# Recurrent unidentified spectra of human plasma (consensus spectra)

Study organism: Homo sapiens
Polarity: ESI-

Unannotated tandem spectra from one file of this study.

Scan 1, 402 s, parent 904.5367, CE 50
83.0515;100, 230.1520;51, 169.0993;38, 187.1098;37, 86.0260;32, 229.1681;25, 168.1153;23, 212.1415;20, 186.1259;17, 339.2046;14, 81.0358;12, 340.1886;12, 400.2572;12, 85.0419;11

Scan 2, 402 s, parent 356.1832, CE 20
356.1826;100, 338.1719;5, 88.9883;3, 284.9217;2, 268.8517;2, 187.1085;2, 297.1452;2, 266.9071;1, 244.9289;1, 312.8405;1, 150.9629;1

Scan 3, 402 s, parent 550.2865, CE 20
550.2853;100

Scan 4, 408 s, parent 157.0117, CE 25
89.0242;100, 99.9255;3, 96.9598;3, 57.9753;2

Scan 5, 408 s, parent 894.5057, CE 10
894.5045;100, 893.5403;1

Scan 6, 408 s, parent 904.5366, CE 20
858.5298;100, 859.5329;33, 88.9890;4

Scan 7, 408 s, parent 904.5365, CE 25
858.5297;100, 859.5325;32, 517.3357;6, 457.2664;4, 340.1886;4, 88.9888;4, 627.3728;3, 510.2928;3, 687.4411;3, 400.2575;2

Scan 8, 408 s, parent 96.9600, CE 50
79.9572;100, 96.9599;37

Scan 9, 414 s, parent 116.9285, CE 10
116.9283;100, 71.0501;6, 74.0245;1, 99.9255;1

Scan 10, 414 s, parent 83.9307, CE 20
83.9306;100, 81.0341;1, 68.0013;1, 55.0184;1

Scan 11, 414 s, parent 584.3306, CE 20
584.3296;100, 422.8195;1

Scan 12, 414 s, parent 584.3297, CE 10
584.3286;100

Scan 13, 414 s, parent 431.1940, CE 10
431.1929;100, 174.9553;3, 294.8851;3, 304.9130;2, 242.9425;2, 363.9046;1, 343.8754;1, 362.8742;1, 319.9141;1, 191.0187;1, 363.8094;1, 233.9456;1, 370.1633;1

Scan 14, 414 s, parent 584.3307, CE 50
83.0510;100, 187.1094;64, 456.2828;34, 286.1777;30, 297.1461;25, 268.1671;24, 169.0989;15, 213.0887;12, 81.0353;12, 438.2722;11, 474.2933;11, 143.1196;11, 426.2722;8, 400.2568;8

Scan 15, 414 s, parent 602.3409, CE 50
83.0510;100, 187.1094;72, 474.2935;48, 304.1884;45, 286.1778;26, 297.1461;25, 169.0989;17, 268.1672;16, 143.1196;14, 213.0887;13, 456.2829;12, 81.0353;11, 100.0775;10, 475.2966;9

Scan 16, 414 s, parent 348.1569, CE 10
348.1562;100, 320.9447;3, 302.9348;3, 164.0716;3, 280.8389;2, 220.0054;2, 178.2309;1

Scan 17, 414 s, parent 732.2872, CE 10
732.2858;100, 583.2346;3, 714.2740;3

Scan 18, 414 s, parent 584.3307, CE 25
584.3297;100, 566.3181;1

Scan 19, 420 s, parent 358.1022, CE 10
358.1016;100, 340.0910;8, 341.0748;2

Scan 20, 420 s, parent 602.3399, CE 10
602.3389;100

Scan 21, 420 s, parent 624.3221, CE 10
624.3209;100

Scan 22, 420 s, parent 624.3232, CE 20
624.3220;100, 178.2330;1

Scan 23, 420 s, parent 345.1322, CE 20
277.1442;100, 278.1478;14, 134.0369;13, 208.9532;10, 299.2084;10, 197.1155;8, 233.1546;8, 127.1123;6, 121.0290;3, 218.9819;3, 205.1595;2, 345.1320;2, 164.9269;2, 343.0256;2

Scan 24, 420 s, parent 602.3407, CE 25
602.3399;100, 474.2933;2, 297.1461;1, 414.2245;1, 584.3301;1

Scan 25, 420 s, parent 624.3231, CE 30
624.3220;100, 436.2063;3, 297.1462;2, 606.3125;1, 235.0702;1, 304.1878;1, 414.2240;1, 522.2539;1, 496.2753;1

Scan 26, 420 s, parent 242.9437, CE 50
118.9664;100, 146.9613;50, 83.9310;13, 99.9254;5, 90.9711;4

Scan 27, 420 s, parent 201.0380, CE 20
89.0244;100, 172.8857;5, 110.9698;3, 201.0378;3, 88.9880;2, 90.0277;2

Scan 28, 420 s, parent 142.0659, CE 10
142.0658;100

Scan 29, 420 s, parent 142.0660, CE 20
142.0659;100

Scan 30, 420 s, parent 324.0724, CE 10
324.0716;100, 188.9485;6, 193.0347;5, 174.9554;2, 278.8523;2, 256.9357;1, 256.9566;1, 279.9878;1, 234.8861;1, 279.8644;1, 113.0235;1
